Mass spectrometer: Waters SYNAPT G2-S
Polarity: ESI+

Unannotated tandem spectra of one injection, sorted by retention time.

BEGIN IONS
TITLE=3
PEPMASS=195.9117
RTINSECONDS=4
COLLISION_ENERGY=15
106.0649 999
118.9231 555
136.9329 888
139.9511 518
152.1079 592
156.9730 851
END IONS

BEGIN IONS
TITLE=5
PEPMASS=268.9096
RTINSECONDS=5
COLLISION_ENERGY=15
132.9022 421
149.9069 599
150.9135 368
159.0406 500
165.1147 657
170.0018 421
205.8612 394
210.8842 526
212.9976 841
243.1375 999
END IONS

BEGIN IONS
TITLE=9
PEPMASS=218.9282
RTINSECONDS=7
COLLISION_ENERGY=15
107.0771 677
115.0548 322
118.9192 660
119.1496 491
132.9047 677
151.9220 999
175.8603 728
200.9723 305
204.8433 796
205.0849 372
END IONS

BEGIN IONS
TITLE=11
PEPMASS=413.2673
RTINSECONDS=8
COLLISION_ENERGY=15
117.9796 261
176.9325 276
238.8120 999
249.8334 355
271.7854 342
278.9212 276
279.8345 263
280.9580 223
311.8305 434
321.0919 434
END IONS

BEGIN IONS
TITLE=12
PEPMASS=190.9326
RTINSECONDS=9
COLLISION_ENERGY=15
104.9617 523
105.0681 714
126.0588 666
127.8921 452
135.0423 833
135.9075 999
160.0880 380
END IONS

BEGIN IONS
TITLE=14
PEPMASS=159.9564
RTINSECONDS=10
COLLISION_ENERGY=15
105.9740 703
116.0611 571
122.0353 749
124.9167 999
125.0084 701
128.8792 713
132.9088 535
151.8398 785
END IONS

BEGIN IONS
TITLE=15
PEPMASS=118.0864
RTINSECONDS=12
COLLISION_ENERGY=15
113.1756 999
END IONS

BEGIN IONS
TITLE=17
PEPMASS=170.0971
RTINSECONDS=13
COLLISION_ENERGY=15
134.0243 999
152.0629 999
END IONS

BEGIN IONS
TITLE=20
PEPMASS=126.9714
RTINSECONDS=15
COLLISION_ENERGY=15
101.7319 551
102.2788 609
103.2236 999
106.0596 896
109.0269 689
120.3462 655
END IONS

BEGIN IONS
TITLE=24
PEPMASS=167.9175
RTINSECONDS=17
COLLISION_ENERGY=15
104.5237 999
107.9850 388
165.0685 367
END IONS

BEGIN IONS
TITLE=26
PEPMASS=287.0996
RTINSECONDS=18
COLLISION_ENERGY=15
108.9876 377
146.9780 249
148.9236 377
149.9473 271
202.8856 369
208.8641 324
209.8738 999
209.8825 593
227.8825 279
251.8985 271
END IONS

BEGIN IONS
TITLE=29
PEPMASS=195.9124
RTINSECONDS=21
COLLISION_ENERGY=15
120.9535 999
136.9315 869
138.9641 695
156.9598 739
156.9725 652
END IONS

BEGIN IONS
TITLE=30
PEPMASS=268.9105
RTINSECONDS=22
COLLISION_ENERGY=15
148.9235 539
163.9039 596
182.9389 480
183.9357 559
192.8701 999
199.8531 659
209.9016 500
210.8843 420
211.9011 519
212.8662 559
END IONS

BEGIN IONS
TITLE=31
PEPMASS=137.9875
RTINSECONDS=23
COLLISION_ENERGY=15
100.9570 999
END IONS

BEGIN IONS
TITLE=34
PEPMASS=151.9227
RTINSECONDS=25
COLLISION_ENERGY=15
107.4908 999
END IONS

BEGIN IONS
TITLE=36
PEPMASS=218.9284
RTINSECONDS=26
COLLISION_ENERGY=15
108.0837 600
116.0576 874
118.9189 395
120.9543 437
122.0731 937
122.9497 393
132.9387 624
143.0723 812
163.0751 999
176.1359 770
END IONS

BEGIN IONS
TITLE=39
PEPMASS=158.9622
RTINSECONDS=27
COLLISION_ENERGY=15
128.0643 636
139.1856 678
144.8212 999
147.9946 855
150.0445 535
151.9374 892
END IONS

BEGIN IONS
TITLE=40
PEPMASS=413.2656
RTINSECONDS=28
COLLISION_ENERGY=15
249.8320 338
274.7974 648
274.8304 380
301.1409 634
311.8378 999
319.0724 366
326.9168 479
333.7823 366
355.8094 451
385.3104 380
END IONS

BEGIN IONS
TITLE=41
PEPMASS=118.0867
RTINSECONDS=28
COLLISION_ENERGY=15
118.0866 999
END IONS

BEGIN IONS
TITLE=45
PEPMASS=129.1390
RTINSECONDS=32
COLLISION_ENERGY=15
102.3231 392
106.9701 723
110.5050 276
114.3698 241
114.7007 689
120.2145 999
127.3913 413
END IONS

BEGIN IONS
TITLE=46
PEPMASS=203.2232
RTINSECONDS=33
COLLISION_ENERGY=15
102.9420 764
102.9715 372
132.0421 979
135.0459 353
149.0337 999
161.9764 372
164.8163 842
164.9562 842
171.9266 431
195.0758 450
END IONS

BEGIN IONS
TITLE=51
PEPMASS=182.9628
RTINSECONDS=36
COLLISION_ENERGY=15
101.9203 209
108.9646 184
109.9649 359
118.9861 188
121.0769 135
126.9729 999
135.8606 130
157.7980 214
165.9333 309
169.2065 130
END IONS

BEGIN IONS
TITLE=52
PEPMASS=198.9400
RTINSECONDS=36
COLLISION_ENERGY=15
110.0717 242
110.9586 351
110.9978 280
136.0240 329
138.9726 317
141.9534 231
160.9232 999
184.9597 280
188.9163 378
189.9218 475
END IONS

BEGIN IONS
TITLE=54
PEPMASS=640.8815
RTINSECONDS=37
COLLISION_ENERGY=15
164.9228 429
180.8977 932
196.8710 644
198.8642 349
304.8331 488
306.8529 999
324.8205 305
340.7963 324
448.7738 428
448.7904 323
END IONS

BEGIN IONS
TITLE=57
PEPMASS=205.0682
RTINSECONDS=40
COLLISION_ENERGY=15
104.0146 872
127.1452 999
132.8595 981
139.1166 799
150.1387 781
158.9922 836
179.8335 854
191.0640 963
192.1693 763
202.9092 890
END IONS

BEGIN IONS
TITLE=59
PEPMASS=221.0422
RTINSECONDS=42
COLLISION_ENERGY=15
119.0374 999
144.1049 659
175.4982 603
186.5505 283
END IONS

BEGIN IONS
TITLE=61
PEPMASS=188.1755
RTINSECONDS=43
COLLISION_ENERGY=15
100.0372 999
129.0698 624
130.0347 575
171.0673 425
171.1508 575
END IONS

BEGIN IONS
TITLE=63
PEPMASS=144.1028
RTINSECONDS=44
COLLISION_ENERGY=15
102.0550 19
144.1025 999
END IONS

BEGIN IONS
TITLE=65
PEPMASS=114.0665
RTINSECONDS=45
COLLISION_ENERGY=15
114.0659 999
114.2798 92
END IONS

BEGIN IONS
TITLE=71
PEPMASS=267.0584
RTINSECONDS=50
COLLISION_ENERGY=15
110.0721 999
119.0624 204
122.0211 168
122.0257 255
134.0610 247
139.0494 221
140.0699 204
144.0649 170
152.0689 230
267.0563 183
END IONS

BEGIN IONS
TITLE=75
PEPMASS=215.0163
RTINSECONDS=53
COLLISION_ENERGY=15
101.0997 793
102.9642 793
108.0563 772
115.0833 980
136.9332 730
144.1015 999
150.0933 793
169.0984 937
186.7893 709
208.7991 709
END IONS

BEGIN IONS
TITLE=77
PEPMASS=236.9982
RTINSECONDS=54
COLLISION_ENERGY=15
109.0145 308
109.0790 777
132.9860 752
136.0481 308
144.1009 481
144.9660 358
170.0893 319
192.0905 345
195.0137 999
209.1107 481
END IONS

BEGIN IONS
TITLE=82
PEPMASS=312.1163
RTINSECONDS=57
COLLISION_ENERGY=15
112.0422 514
121.0620 735
192.0370 808
197.0905 749
213.0493 999
267.0954 543
269.1332 529
269.8708 588
293.9946 617
312.1170 705
END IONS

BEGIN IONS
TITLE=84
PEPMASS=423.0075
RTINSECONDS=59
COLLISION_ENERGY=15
122.9765 174
124.9919 999
125.9951 226
140.0183 139
150.0576 139
150.9705 136
156.0732 186
213.0256 139
243.0425 158
277.0858 261
END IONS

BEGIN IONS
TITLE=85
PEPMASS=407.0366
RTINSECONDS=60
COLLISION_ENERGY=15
110.0175 509
127.0226 435
129.0231 796
146.0309 732
149.0445 435
167.0589 647
215.0158 999
217.9960 488
229.0321 499
231.0806 616
END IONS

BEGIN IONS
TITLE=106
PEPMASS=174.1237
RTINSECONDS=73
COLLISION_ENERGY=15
104.0725 288
113.0332 442
118.9229 701
121.9171 190
132.0448 279
144.0752 191
146.0613 221
147.0786 219
157.0409 211
174.1264 999
END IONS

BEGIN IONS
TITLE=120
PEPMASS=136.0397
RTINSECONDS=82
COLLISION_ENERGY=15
107.0342 704
119.0484 428
125.0305 999
END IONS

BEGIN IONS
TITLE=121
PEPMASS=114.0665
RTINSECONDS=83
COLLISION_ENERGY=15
114.0648 999
114.0692 799
END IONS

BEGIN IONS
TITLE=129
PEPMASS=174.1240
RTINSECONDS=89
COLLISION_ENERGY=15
103.0562 116
104.0369 149
104.0727 117
113.0529 125
122.1272 158
130.0670 999
132.0461 329
136.9310 104
157.0980 100
159.0155 117
END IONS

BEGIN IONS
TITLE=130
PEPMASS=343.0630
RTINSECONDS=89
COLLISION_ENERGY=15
110.0699 518
126.9685 654
180.0844 596
241.0264 479
243.9033 537
257.1510 479
283.1084 494
287.9218 581
303.9834 523
343.0612 999
END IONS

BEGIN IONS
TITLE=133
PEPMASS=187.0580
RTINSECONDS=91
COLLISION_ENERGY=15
100.0757 655
124.9915 861
129.0156 792
130.9381 482
141.0509 999
146.0813 792
152.1081 620
END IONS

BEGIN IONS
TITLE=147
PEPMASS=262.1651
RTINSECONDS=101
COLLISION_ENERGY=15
109.9824 44
129.0780 72
144.0996 259
144.1035 622
145.0495 388
145.1037 112
160.0827 42
185.0801 96
258.2620 42
262.1647 999
END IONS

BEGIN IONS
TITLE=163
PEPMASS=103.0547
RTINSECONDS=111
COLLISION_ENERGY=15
103.0529 999
END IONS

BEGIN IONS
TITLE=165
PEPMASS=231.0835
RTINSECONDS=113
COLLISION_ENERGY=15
107.0491 234
129.0761 63
129.0798 77
144.1014 999
145.1067 87
150.0546 262
157.0780 68
173.0812 438
184.0130 100
231.0860 316
END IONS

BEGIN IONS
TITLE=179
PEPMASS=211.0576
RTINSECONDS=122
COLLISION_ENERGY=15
105.0701 243
116.0233 215
126.0465 360
137.0636 304
138.0343 237
143.0867 270
190.1582 276
192.0798 226
197.0871 287
211.0564 999
END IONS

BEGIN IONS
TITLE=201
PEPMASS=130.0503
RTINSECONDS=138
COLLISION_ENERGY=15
103.0736 361
107.8922 375
109.9051 278
112.0919 340
119.1351 326
125.0136 278
125.0929 264
126.0864 326
128.0620 430
130.0521 999
END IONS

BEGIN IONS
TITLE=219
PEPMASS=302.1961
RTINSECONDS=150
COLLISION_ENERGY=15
115.0538 564
130.0648 824
134.0590 744
140.0481 414
158.0611 597
180.1019 469
195.1133 355
213.0604 409
255.1735 999
269.0927 416
END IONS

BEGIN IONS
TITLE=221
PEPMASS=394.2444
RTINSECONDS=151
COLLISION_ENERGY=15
137.0952 147
143.0235 140
188.0813 420
214.0609 331
218.0796 256
219.0636 974
221.0783 453
259.0837 999
260.0863 378
336.7314 280
END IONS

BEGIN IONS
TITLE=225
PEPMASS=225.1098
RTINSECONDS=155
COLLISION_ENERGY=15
108.0438 125
134.0599 122
137.1823 119
138.9830 194
140.0495 125
145.1716 125
163.1787 128
167.0755 122
182.1928 131
225.1096 999
END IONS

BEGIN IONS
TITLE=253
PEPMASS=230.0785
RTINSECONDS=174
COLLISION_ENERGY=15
105.0723 999
121.0642 799
127.0598 527
130.0757 563
133.0977 581
140.0472 527
142.0724 776
159.0800 781
175.0649 763
184.9918 563
END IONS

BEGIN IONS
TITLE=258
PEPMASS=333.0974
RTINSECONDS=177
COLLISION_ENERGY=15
199.0951 136
209.0795 157
226.0851 128
227.0898 360
254.0780 156
255.0844 369
269.1003 160
271.0798 999
272.0820 232
333.0982 230
END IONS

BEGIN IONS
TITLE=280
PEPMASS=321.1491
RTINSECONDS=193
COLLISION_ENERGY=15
119.0496 87
147.9787 76
215.0300 104
222.0967 163
226.1073 109
244.9950 72
254.0803 76
258.1583 141
266.0916 76
321.1484 999
END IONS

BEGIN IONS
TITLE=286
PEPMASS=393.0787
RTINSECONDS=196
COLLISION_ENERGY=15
137.0967 21
149.0223 119
171.0052 34
217.0477 999
218.0499 122
218.0838 52
266.2879 30
393.0795 83
END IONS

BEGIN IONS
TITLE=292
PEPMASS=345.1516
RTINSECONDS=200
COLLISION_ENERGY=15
113.0243 20
141.0120 18
145.0082 14
145.0643 15
159.1159 17
201.0167 17
231.9663 15
264.1077 14
315.0487 21
345.1521 999
END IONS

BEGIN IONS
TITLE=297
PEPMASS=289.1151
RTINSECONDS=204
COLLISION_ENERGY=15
104.0614 85
115.0544 717
116.0557 77
131.0497 170
143.0493 88
160.0511 207
171.0459 195
188.0463 89
203.0697 999
289.1166 192
END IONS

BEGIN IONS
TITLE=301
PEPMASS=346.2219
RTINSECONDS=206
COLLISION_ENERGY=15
139.0544 183
140.0491 62
166.0648 270
167.0490 140
194.0598 499
195.0656 155
212.0701 73
222.0547 999
223.0582 184
251.0565 230
END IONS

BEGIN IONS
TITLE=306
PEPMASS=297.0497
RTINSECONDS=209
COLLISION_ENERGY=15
139.0542 422
140.0497 254
166.0645 498
167.0493 289
167.0699 126
194.0603 555
212.0693 162
222.0538 999
223.0593 94
267.0740 143
END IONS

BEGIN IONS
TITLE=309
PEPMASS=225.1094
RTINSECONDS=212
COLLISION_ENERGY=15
124.0074 450
129.0701 450
141.0688 530
154.0727 707
160.2102 668
161.0603 427
161.1328 369
193.0672 380
211.0905 611
225.1088 999
END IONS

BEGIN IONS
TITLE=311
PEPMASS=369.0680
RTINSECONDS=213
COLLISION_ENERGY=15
107.0833 728
114.0706 842
131.0844 671
151.9955 657
167.9875 642
176.0460 628
201.0300 728
225.0418 999
239.1160 628
253.1208 856
END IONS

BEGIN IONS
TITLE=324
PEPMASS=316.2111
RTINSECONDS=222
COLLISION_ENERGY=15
126.0468 172
153.0478 190
153.0570 999
180.0441 184
181.0521 437
196.0399 265
208.0377 225
209.0484 290
239.0561 384
239.0613 175
END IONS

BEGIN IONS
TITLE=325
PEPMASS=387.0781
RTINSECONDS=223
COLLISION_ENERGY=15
119.0870 731
121.1018 716
126.0231 686
149.0231 626
173.1095 581
193.0123 581
221.0792 671
259.1273 999
308.1516 597
361.1445 686
END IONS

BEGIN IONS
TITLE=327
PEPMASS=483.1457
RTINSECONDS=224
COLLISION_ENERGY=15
307.1147 999
308.1187 204
309.1227 27
483.1447 39
END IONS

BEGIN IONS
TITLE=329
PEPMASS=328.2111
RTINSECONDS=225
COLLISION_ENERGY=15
141.0693 310
152.0637 198
180.0810 200
198.0916 244
226.0854 244
253.0728 213
254.0802 607
268.0969 405
270.0764 999
328.2096 175
END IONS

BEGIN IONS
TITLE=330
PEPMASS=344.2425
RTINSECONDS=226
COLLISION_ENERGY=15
109.9822 120
128.0599 78
139.0547 110
166.0641 91
194.0605 180
212.0697 92
222.0557 999
223.0577 117
251.0574 260
252.0597 85
END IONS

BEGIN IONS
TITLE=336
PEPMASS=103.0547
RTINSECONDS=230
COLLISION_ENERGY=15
102.0458 244
103.0540 999
103.0581 235
END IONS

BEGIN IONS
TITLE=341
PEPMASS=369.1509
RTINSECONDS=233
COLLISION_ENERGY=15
177.9945 701
178.0546 434
193.0897 500
193.1230 999
208.0196 512
217.0347 567
217.9933 500
248.1421 467
325.0588 445
333.0973 512
END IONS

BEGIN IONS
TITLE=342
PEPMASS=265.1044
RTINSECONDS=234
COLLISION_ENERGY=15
109.0508 689
128.0660 792
130.0545 792
145.0672 806
155.0861 655
165.0535 648
165.0701 878
165.0752 810
186.0287 999
223.0976 637
END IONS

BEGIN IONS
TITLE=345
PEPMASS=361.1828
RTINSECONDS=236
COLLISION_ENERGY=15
199.0844 43
200.0923 33
213.1026 61
255.1137 45
273.1244 103
283.1071 51
301.1182 26
303.1770 310
319.1359 98
361.1825 999
END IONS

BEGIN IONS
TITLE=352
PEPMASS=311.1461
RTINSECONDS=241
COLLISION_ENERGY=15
105.0353 783
130.0735 526
149.9873 567
164.0364 580
204.0331 567
209.1098 621
209.8700 567
223.1039 797
265.1264 999
269.1246 500
END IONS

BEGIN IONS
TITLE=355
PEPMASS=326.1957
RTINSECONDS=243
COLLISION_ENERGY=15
138.0356 608
143.0666 608
182.0598 575
186.1361 739
202.0636 722
245.9642 657
269.1066 640
270.0733 575
288.0580 591
326.1994 999
END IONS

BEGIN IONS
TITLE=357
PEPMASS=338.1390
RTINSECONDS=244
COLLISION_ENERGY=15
123.1159 144
138.1457 212
190.8396 170
203.1802 154
205.0768 170
217.9438 160
252.1130 151
304.2560 182
336.1549 154
338.1420 999
END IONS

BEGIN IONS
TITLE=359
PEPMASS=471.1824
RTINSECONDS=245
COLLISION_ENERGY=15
123.0804 69
221.0837 81
277.1328 189
277.1400 550
295.1516 298
295.1829 163
296.1543 85
296.1921 69
297.1653 999
411.4937 67
END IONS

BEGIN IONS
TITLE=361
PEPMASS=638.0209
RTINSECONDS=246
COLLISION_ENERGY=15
133.0620 589
144.0760 496
145.0612 999
159.1124 632
214.0793 745
214.0851 639
232.0916 521
486.2956 441
543.3282 867
613.8755 583
END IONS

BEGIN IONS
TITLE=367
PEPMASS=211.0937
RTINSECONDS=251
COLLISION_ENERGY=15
117.0685 531
132.9028 468
141.0685 843
143.0853 562
145.0669 468
150.1278 999
154.0716 999
165.0726 500
168.1561 656
END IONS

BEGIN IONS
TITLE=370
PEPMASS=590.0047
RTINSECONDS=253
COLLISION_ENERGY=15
159.1105 545
159.1156 468
238.0967 525
293.1488 734
305.1900 481
306.0939 452
309.9336 539
409.1676 372
425.0087 372
561.6622 999
END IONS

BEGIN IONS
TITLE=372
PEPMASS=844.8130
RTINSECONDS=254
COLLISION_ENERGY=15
419.1371 530
427.1030 515
445.1579 545
465.4614 863
528.6080 666
539.1149 545
602.8834 560
771.7100 590
787.9700 999
838.1017 772
END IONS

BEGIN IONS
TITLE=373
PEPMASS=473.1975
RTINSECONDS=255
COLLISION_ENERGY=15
199.0888 107
247.0781 110
255.0950 155
267.0773 200
279.1524 121
296.1232 141
297.1674 999
298.1693 113
403.0095 121
456.5248 110
END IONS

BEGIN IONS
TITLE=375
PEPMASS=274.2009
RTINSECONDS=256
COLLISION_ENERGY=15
100.0827 308
117.0701 345
145.0333 506
165.9501 277
174.1027 370
229.0693 302
245.7415 401
256.7299 364
264.1073 339
274.2030 999
END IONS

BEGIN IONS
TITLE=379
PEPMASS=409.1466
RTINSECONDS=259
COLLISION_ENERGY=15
124.0077 300
133.1027 321
140.0696 988
152.0497 328
199.0244 440
208.9951 293
233.1159 885
234.1534 999
237.1127 289
251.1271 377
END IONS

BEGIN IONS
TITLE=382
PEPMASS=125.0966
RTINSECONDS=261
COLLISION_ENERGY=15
113.1287 999
END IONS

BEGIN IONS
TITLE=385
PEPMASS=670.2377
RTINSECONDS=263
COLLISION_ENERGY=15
140.9870 111
210.0095 320
239.0850 169
252.0916 113
280.0865 999
281.0935 328
282.0986 87
298.0974 576
299.1018 150
342.0879 169
END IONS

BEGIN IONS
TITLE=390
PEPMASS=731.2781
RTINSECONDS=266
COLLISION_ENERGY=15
180.1042 416
191.0738 246
255.0885 229
297.0950 242
349.0907 236
385.1060 342
385.1182 999
524.2569 496
555.2463 410
731.2830 264
END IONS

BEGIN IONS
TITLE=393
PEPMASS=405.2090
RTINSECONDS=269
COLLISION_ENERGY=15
149.0975 13
211.1099 16
231.1015 13
233.1502 23
305.1563 26
347.2039 334
348.2060 79
363.1607 59
375.0679 21
405.2091 999
END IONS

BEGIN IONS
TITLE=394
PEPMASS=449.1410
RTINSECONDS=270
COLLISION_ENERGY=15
125.0953 103
126.0939 61
239.0151 61
249.0798 70
255.0478 75
273.1088 999
274.1150 135
277.1758 111
282.9843 67
449.1377 85
END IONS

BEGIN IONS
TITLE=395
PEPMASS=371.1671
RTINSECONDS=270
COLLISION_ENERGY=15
116.9993 672
149.1313 999
160.0749 689
170.9939 482
173.0289 586
210.0759 689
212.1336 448
289.0833 517
355.1159 672
371.1639 737
END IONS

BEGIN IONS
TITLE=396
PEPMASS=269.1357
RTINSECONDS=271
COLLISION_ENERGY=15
154.0657 572
164.0500 567
166.0650 224
181.0768 363
191.0612 999
208.0632 325
209.0710 788
210.0766 221
219.0565 297
237.0657 879
END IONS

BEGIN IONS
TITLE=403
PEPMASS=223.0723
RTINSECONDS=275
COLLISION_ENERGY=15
119.9959 999
133.0128 755
135.1163 681
164.0491 658
189.9663 634
191.0606 658
195.0566 950
198.0911 707
207.0381 901
209.8746 634
END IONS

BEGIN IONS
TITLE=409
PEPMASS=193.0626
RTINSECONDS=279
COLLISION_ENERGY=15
110.9739 699
113.9636 524
120.0900 325
152.0482 612
152.0636 587
165.0710 999
166.0730 337
178.0784 562
181.0633 500
189.0670 387
END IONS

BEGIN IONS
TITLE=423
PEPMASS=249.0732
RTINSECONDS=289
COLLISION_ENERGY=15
128.0622 465
132.9057 214
133.9045 350
149.9071 999
150.9151 225
161.0580 561
167.9187 249
171.9953 225
172.0909 293
203.1081 784
END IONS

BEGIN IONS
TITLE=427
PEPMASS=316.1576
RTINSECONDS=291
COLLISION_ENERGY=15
123.0444 540
130.9784 720
135.1162 557
137.0932 766
148.0001 639
177.0935 672
181.0657 999
230.8948 524
239.0827 655
304.0710 573
END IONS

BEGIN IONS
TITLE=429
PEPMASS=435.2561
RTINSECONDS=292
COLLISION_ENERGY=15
231.1047 12
259.1238 14
265.7474 12
300.2588 13
307.8500 11
319.8756 16
327.2600 15
349.7614 13
408.2127 12
435.2548 999
END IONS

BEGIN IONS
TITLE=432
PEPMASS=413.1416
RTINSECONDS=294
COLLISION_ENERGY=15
145.0078 459
197.9610 277
223.1715 601
228.1854 263
237.1098 999
239.1285 297
253.9954 277
272.0486 290
298.9812 364
360.8117 304
END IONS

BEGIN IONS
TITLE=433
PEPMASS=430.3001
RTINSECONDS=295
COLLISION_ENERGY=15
100.0238 544
191.0755 770
209.0698 835
210.0934 486
221.0847 735
255.1050 432
255.1604 528
304.0834 528
305.0870 988
306.0870 999
END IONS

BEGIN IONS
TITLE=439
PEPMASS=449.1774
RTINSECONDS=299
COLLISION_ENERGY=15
125.0979 200
204.1056 305
215.0511 318
227.1296 320
273.1466 560
273.1610 158
277.1795 122
313.0561 133
404.7309 133
449.1740 999
END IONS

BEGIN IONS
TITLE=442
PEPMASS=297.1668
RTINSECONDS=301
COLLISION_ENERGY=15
117.0352 221
134.9719 107
140.9166 123
156.1732 999
182.0785 129
194.9297 129
210.2058 104
211.0207 113
276.1310 138
297.1675 251
END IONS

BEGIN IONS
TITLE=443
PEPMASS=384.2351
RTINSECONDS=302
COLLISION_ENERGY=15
143.0050 183
144.9951 238
161.0975 238
203.9692 189
209.1160 231
224.1278 463
262.0901 201
301.1373 189
327.0323 299
384.2377 999
END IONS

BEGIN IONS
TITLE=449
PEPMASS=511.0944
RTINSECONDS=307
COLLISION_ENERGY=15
114.0673 98
140.0715 121
240.1685 80
268.0867 87
272.8019 105
283.0799 143
291.0727 999
292.0754 260
335.1466 71
387.2192 77
END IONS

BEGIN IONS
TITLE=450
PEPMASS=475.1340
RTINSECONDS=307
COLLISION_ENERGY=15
153.0191 456
177.0538 652
254.1051 828
282.1003 442
283.1061 606
283.1115 275
284.1134 267
299.0999 999
303.0837 820
303.0903 449
END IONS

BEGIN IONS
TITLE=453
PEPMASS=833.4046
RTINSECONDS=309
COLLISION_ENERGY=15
275.1746 394
281.0659 999
319.0326 266
521.1661 236
553.9207 231
574.8730 246
670.5411 350
741.7327 310
795.8532 246
831.8772 280
END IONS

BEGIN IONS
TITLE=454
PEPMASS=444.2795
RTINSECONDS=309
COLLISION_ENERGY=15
103.0381 890
107.0513 581
123.0441 790
177.1136 999
180.1032 879
191.8244 581
241.0959 671
299.1387 641
390.2232 671
427.0579 671
END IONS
